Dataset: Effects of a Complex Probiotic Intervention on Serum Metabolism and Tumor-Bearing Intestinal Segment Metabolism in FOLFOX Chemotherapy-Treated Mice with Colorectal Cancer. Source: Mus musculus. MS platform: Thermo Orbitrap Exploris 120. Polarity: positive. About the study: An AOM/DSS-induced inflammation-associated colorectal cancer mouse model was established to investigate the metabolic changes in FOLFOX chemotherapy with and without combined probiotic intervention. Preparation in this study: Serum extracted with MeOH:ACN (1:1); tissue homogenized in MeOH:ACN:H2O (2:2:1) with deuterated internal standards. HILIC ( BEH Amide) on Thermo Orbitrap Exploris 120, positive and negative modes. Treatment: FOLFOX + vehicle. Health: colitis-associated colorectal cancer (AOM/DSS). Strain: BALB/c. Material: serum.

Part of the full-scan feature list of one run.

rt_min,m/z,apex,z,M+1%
3.20,239.149,4.7e4,-,-
3.20,192.098,4.6e4,-,-
3.22,190.107,2.3e6,-,-
3.22,76.073,2.4e5,-,-
3.22,77.073,1.0e5,-,-
3.22,76.071,6.9e4,-,-
3.22,214.144,6.1e4,-,-
3.22,102.128,4.8e4,-,-
3.22,193.155,4.5e4,-,-
3.23,159.194,3.0e6,-,-
3.23,143.081,1.3e6,1,6
3.23,83.120,3.6e5,-,-
3.23,372.238,1.8e5,-,-
3.23,114.032,1.4e5,-,-
3.23,181.037,8.9e4,-,-
3.23,227.163,6.1e4,-,-
3.23,370.222,5.8e4,-,-
3.23,496.421,5.2e4,-,-
3.24,167.244,5.7e5,-,-
3.24,123.088,1.6e5,-,-
3.24,87.136,1.3e5,-,-
3.24,388.254,7.2e4,-,-
3.24,188.081,6.9e4,-,-
3.24,184.045,5.1e4,-,-
3.26,104.071,1.4e6,-,-
3.26,146.081,9.6e5,-,-
3.26,166.086,8.5e5,-,-
3.26,88.022,6.2e4,-,-
3.26,177.087,5.1e4,-,-
3.27,126.103,3.0e6,-,-
3.27,144.102,2.1e5,-,-
3.28,107.114,1.6e6,-,-
3.29,668.894,3.1e6,-,-
3.29,914.903,2.9e6,-,-
3.29,602.922,2.3e6,-,-
3.29,284.972,8.3e5,-,-
3.30,961.466,3.1e6,-,-
3.30,1002.968,1.2e6,-,-
3.30,1137.955,1.2e6,-,-
3.30,254.983,9.8e5,-,-
3.30,418.988,9.7e5,-,-
3.30,1084.971,9.3e5,-,-
3.30,448.978,7.7e5,-,-
3.30,228.022,7.0e5,-,-
3.30,135.003,6.9e5,-,-
3.31,1154.494,2.0e6,-,-
3.31,376.967,1.1e6,-,-
3.31,299.009,1.0e6,-,-
3.31,664.998,1.0e6,-,-
3.31,1166.472,1.0e6,-,-
3.31,1132.671,7.6e5,-,-
3.31,366.975,3.8e5,-,-
3.33,102.781,3.2e6,-,-
3.33,1101.513,3.1e6,-,-
3.33,87.220,3.1e6,-,-
3.33,1124.970,3.0e6,1,26
3.33,1113.491,2.8e6,2,72
3.33,1072.491,2.8e6,-,-
3.33,1183.517,2.2e6,-,-
3.33,96.332,2.2e6,-,-
3.33,111.892,2.0e6,-,-
3.33,72.222,1.7e6,-,-
3.33,75.558,1.7e6,-,-
3.33,1171.536,1.6e6,2,209
3.33,76.777,1.5e6,-,-
3.33,81.333,1.4e6,-,-
3.33,1195.497,1.3e6,-,-
3.33,105.443,1.2e6,-,-
3.33,85.889,1.2e6,-,-
3.33,500.991,1.2e6,-,-
3.33,84.669,1.2e6,-,-
3.33,597.512,1.2e6,-,-
3.33,93.781,1.1e6,-,-
3.33,582.995,1.1e6,-,-
3.33,584.982,1.1e6,2,41
3.33,747.001,1.0e6,-,-
3.33,89.114,9.6e5,-,-
3.33,80.002,9.4e5,-,-
3.33,707.987,9.2e5,-,-
3.33,95.000,8.9e5,-,-
3.33,90.445,8.2e5,-,-
3.33,121.004,8.1e5,-,-
3.33,543.981,8.0e5,-,-
3.33,146.019,7.0e5,-,-
3.33,99.556,6.3e5,-,-
3.33,541.948,5.7e5,-,-
3.33,72.277,5.7e5,-,-
3.33,76.833,5.4e5,-,-
3.33,96.443,4.3e5,-,-
3.34,920.464,2.8e6,2,57
3.34,104.988,2.2e6,-,-
3.34,1165.973,2.0e6,-,-
3.34,554.999,1.0e6,-,-
3.34,104.986,7.8e5,-,-
3.34,625.985,7.8e5,-,-
3.34,78.220,5.8e5,-,-
3.34,100.887,4.3e5,-,-
3.35,879.462,3.1e6,-,-
3.35,516.986,3.0e6,1,25
3.35,1002.468,2.6e6,-,-
3.35,932.445,2.4e6,-,-
3.35,1043.469,2.0e6,-,-
3.35,1084.471,2.0e6,-,-
3.35,104.997,1.8e6,-,-
3.35,1125.473,1.4e6,-,-
3.35,1177.952,1.4e6,2,84
3.35,1032.971,1.0e6,-,-
3.35,73.553,8.0e5,-,-
3.35,82.664,7.5e5,-,-
3.35,827.481,7.3e5,-,-
3.35,560.981,5.4e5,-,-
3.36,850.442,2.9e6,-,-
3.36,742.967,2.9e6,-,-
3.36,633.454,2.7e6,2,46
3.36,592.452,2.4e6,2,47
3.36,104.988,1.9e6,-,-
3.36,1066.928,1.7e6,-,-
3.36,1160.913,1.6e6,-,-
3.36,1014.448,1.6e6,-,-
3.36,1148.932,1.4e6,-,-
3.36,903.424,1.3e6,-,-
3.36,1137.453,1.2e6,-,-
3.36,1096.451,1.1e6,-,-
3.36,985.426,1.1e6,-,-
3.36,106.996,1.0e6,-,-
3.36,906.973,9.9e5,-,-
3.36,80.771,9.3e5,-,-
3.36,104.999,8.4e5,-,-
3.36,469.447,8.4e5,-,-
3.36,518.966,8.2e5,-,-
3.36,89.883,7.6e5,-,-
3.36,1056.928,6.6e5,-,-
3.36,79.440,5.2e5,-,-
3.37,791.898,3.1e6,1,24
3.37,943.924,3.1e6,-,-
3.37,810.916,3.0e6,1,18
3.37,809.441,2.8e6,2,117
3.37,768.439,2.8e6,-,-
3.37,144.985,2.8e6,-,-
3.37,1078.909,2.7e6,-,-
3.37,540.948,2.7e6,-,-
3.37,873.901,2.6e6,1,38
3.37,551.451,2.5e6,2,38
3.37,727.437,2.3e6,2,141
3.37,1037.907,2.3e6,-,-
3.37,645.434,2.3e6,2,127
3.37,955.905,2.2e6,-,-
3.37,686.436,2.2e6,-,-
3.37,974.923,1.9e6,-,-
3.37,510.449,1.8e6,-,-
3.37,821.421,1.7e6,2,52
3.37,862.422,1.5e6,-,-
3.37,604.433,1.5e6,-,-
3.37,458.945,1.4e6,-,-
3.37,698.416,1.4e6,-,-
3.37,944.426,1.2e6,-,-
3.37,1102.871,1.2e6,-,-
3.37,870.938,1.2e6,-,-
3.37,952.942,1.2e6,-,-
3.37,915.405,1.1e6,-,-
3.37,788.933,1.0e6,-,-
3.37,892.922,1.0e6,-,-
3.37,481.429,1.0e6,-,-
3.37,616.413,9.0e5,-,-
3.37,71.660,8.9e5,-,-
3.38,492.907,2.9e6,-,-
3.38,627.892,2.8e6,-,-
3.38,646.911,2.6e6,-,-
3.38,709.895,2.5e6,1,22
3.38,684.925,2.1e6,-,-
3.38,639.873,1.8e6,-,-
3.38,803.879,1.8e6,-,-
3.38,739.418,1.7e6,2,50
3.38,598.872,1.7e6,-,-
3.38,844.880,1.7e6,-,-
3.38,856.861,1.7e6,-,-
3.38,938.864,1.6e6,-,-
3.38,926.884,1.6e6,-,-
3.38,680.874,1.6e6,-,-
3.38,762.877,1.6e6,-,-
3.38,766.928,1.4e6,-,-
3.38,721.876,1.4e6,-,-
3.38,651.853,1.4e6,-,-
3.38,563.431,1.2e6,-,-
3.38,451.906,1.2e6,-,-
3.38,657.415,1.1e6,-,-
3.38,522.430,1.1e6,-,-
3.38,1020.868,1.1e6,-,-
3.38,812.896,1.1e6,-,-
3.38,733.856,1.1e6,-,-
3.38,376.942,1.1e6,-,-
3.38,624.929,1.0e6,-,-
3.38,834.878,9.9e5,-,-
3.38,459.921,9.8e5,-,-
3.38,575.412,9.7e5,-,-
3.38,706.931,9.3e5,-,-
3.38,976.904,8.7e5,-,-
3.38,894.900,7.5e5,-,-
3.38,790.889,5.8e5,-,-
3.38,271.973,5.0e5,-,-
3.38,542.926,4.7e5,-,-
3.39,545.889,2.3e6,-,-
3.39,692.855,1.7e6,-,-
3.39,210.956,1.6e6,-,-
3.39,774.858,1.5e6,-,-
3.39,610.852,1.5e6,-,-
3.39,321.986,1.4e6,-,-
3.39,463.886,1.3e6,-,-
3.39,557.870,1.2e6,-,-
3.39,730.893,1.1e6,-,-
3.39,564.909,1.1e6,-,-
3.39,648.890,1.0e6,-,-
3.39,626.883,9.7e5,-,-
3.39,516.868,9.4e5,-,-
3.39,216.022,8.6e5,-,-
3.39,569.851,8.5e5,-,-
3.39,752.875,8.2e5,-,-
3.39,475.867,8.0e5,-,-
3.39,670.873,7.7e5,-,-
3.39,664.824,6.9e5,-,-
3.39,487.847,6.8e5,-,-
3.39,716.817,5.8e5,-,-
3.39,344.985,4.9e5,-,-
3.39,754.855,3.7e5,-,-
3.40,446.011,2.6e6,-,-
3.40,504.053,2.0e6,-,-
3.40,404.001,1.9e6,-,-
3.40,551.975,1.8e6,-,-
3.40,298.036,1.6e6,-,-
3.40,588.871,5.3e5,-,-
3.40,529.994,4.2e5,-,-
3.40,612.831,4.0e5,-,-
3.40,279.975,3.3e5,-,-
3.41,216.033,2.8e6,-,-
3.41,321.997,2.8e6,-,-
3.41,329.092,2.4e6,-,-
3.41,387.969,2.2e6,-,-
3.41,282.005,2.0e6,-,-
3.41,90.055,2.0e6,-,-
3.41,469.972,1.3e6,-,-
3.41,133.074,1.3e6,-,-
3.41,544.881,1.1e6,-,-
3.41,493.933,9.2e5,-,-
3.41,427.963,7.1e5,-,-
3.41,954.686,5.9e5,-,-
3.41,541.819,5.5e5,-,-
3.41,605.792,4.2e5,-,-
3.41,471.951,4.0e5,-,-
3.41,566.888,3.6e5,-,-
3.41,932.703,3.5e5,-,-
3.41,466.841,3.2e5,-,-
3.41,908.742,2.9e5,-,-
3.41,672.853,2.7e5,-,-
3.42,170.033,1.9e6,-,-
3.42,462.878,1.4e6,-,-
3.42,528.849,1.3e6,-,-
3.42,400.903,9.7e5,-,-
3.42,262.981,5.8e5,-,-
3.42,634.815,4.8e5,-,-
3.42,590.849,4.5e5,-,-
3.42,506.868,4.1e5,-,-
3.42,740.779,3.3e5,-,-
3.42,826.739,3.0e5,-,-
3.42,802.780,2.9e5,-,-
3.42,674.835,2.8e5,-,-
3.42,484.885,2.8e5,-,-
3.42,462.903,2.7e5,-,-
3.42,667.793,2.5e5,-,-
3.42,625.800,2.5e5,-,-
3.42,568.868,1.9e5,-,-
3.42,561.829,1.9e5,-,-
3.42,630.868,1.5e5,-,-
3.42,729.792,1.3e5,-,-
3.44,446.846,3.0e6,1,5
3.44,424.864,1.3e6,-,-
3.44,552.810,1.1e6,-,-
3.44,318.900,9.7e5,-,-
3.44,614.811,7.8e5,-,-
3.44,698.795,7.0e5,-,-
3.44,568.842,5.6e5,-,-
3.44,120.102,5.0e5,-,-
3.44,265.111,4.6e5,-,-
3.44,804.758,3.7e5,1,19
3.44,126.103,3.7e5,-,-
3.44,144.927,3.3e5,-,-
3.44,780.801,3.0e5,-,-
3.44,718.798,3.0e5,-,-
3.44,464.882,2.7e5,-,-
3.44,208.938,2.7e5,-,-
3.44,950.740,2.3e5,-,-
3.44,252.928,2.3e5,-,-
3.44,296.918,1.9e5,-,-
3.44,707.812,1.8e5,-,-
3.44,855.766,1.5e5,-,-
3.44,247.004,1.4e5,-,-
3.44,1034.722,1.3e5,-,-
3.44,342.886,1.3e5,-,-
3.44,926.781,1.1e5,-,-
3.44,981.742,1.1e5,-,-
3.45,176.128,1.6e6,1,11
3.45,486.839,1.2e6,-,-
3.45,676.811,9.3e5,1,11
3.45,530.829,8.5e5,-,-
3.45,508.847,8.4e5,-,-
3.45,592.829,8.3e5,1,11
3.45,570.846,7.8e5,1,13
3.45,402.882,7.6e5,-,-
3.45,486.864,7.0e5,-,-
3.45,654.829,7.0e5,1,18
3.45,906.775,5.9e5,-,-
3.45,163.110,5.7e5,-,-
3.45,636.793,5.6e5,-,-
3.45,782.775,5.3e5,-,-
3.45,822.790,4.5e5,1,21
3.45,658.775,4.3e5,-,-
3.45,716.829,4.2e5,-,-
3.45,720.775,4.0e5,-,-
3.45,102.091,3.9e5,-,-
3.45,760.793,3.9e5,-,-
3.45,928.754,3.3e5,-,-
3.45,844.775,3.0e5,-,-
3.45,548.865,2.9e5,-,-
3.45,800.809,2.8e5,-,-
3.45,1074.742,2.8e5,1,31
3.45,696.816,2.8e5,-,-
3.45,592.803,2.7e5,-,-
3.45,1052.760,2.7e5,1,35
3.45,864.785,2.6e5,-,-
3.45,833.785,2.2e5,-,-
3.45,875.776,2.2e5,-,-
3.45,1012.741,2.1e5,-,-
3.45,749.802,2.0e5,-,-
3.45,917.766,1.9e5,-,-
3.45,650.841,1.9e5,-,-
3.45,125.021,1.9e5,-,-
3.45,811.802,1.7e5,-,-
3.45,764.740,1.6e5,-,-
3.45,302.974,1.6e5,-,-
3.45,1096.721,1.6e5,-,-
3.45,526.883,1.6e5,-,-
3.45,247.140,1.5e5,-,-
3.45,895.786,1.5e5,-,-
3.45,853.795,1.3e5,-,-
3.45,1158.724,1.3e5,-,-
3.45,882.815,1.3e5,-,-
3.45,1116.733,1.3e5,-,-
3.45,769.812,1.2e5,-,-
3.45,798.831,1.1e5,-,-
3.45,727.821,1.1e5,-,-
3.45,507.862,1.1e5,-,-
3.45,1056.704,1.0e5,-,-
3.45,870.703,1.0e5,-,-
3.45,674.803,1.0e5,-,-
3.45,907.276,9.6e4,-,-
3.45,1002.249,8.6e4,-,-
3.45,1134.762,8.6e4,-,-
3.46,738.811,5.3e5,-,-
3.46,103.039,4.8e5,-,-
3.46,319.895,4.6e5,-,-
3.46,632.847,3.8e5,-,-
3.46,118.061,3.8e5,-,-
3.46,359.888,3.2e5,-,-
3.46,968.777,3.1e5,1,24
3.46,990.759,3.1e5,1,42
3.46,425.859,3.1e5,-,-
3.46,358.893,2.5e5,-,-
3.46,1136.744,1.9e5,-,-
3.46,791.793,1.6e5,-,-
3.46,465.852,1.6e5,-,-
3.46,441.891,1.4e5,-,-
3.46,356.856,1.4e5,-,-
3.46,959.757,1.3e5,-,-
3.46,885.791,1.3e5,-,-
3.46,970.747,1.2e5,-,-
3.46,250.892,1.2e5,-,-
3.46,1032.751,1.1e5,-,-
3.46,1180.704,1.1e5,-,-
3.46,966.799,1.0e5,-,-
3.46,937.777,9.3e4,-,-
3.47,203.139,3.3e5,-,-
3.47,531.824,1.5e5,-,-
3.47,290.884,1.3e5,-,-
3.47,686.202,5.3e4,-,-
3.48,342.191,6.2e5,1,18
3.48,202.180,6.7e4,-,-
3.48,571.817,5.4e4,-,-
3.49,344.207,8.0e5,1,18
3.49,85.132,3.2e5,-,-
3.49,233.113,2.4e5,-,-
3.49,125.082,2.4e5,-,-
3.49,198.124,1.2e5,-,-
3.49,295.129,6.0e4,-,-
3.49,173.078,5.9e4,-,-
3.49,180.102,5.1e4,-,-
3.50,146.092,2.9e6,1,5
3.50,99.055,1.6e6,1,5
3.50,130.098,6.8e5,1,6
3.50,255.097,4.4e5,-,-
3.50,388.233,3.2e5,-,-
3.50,204.123,3.0e5,-,-
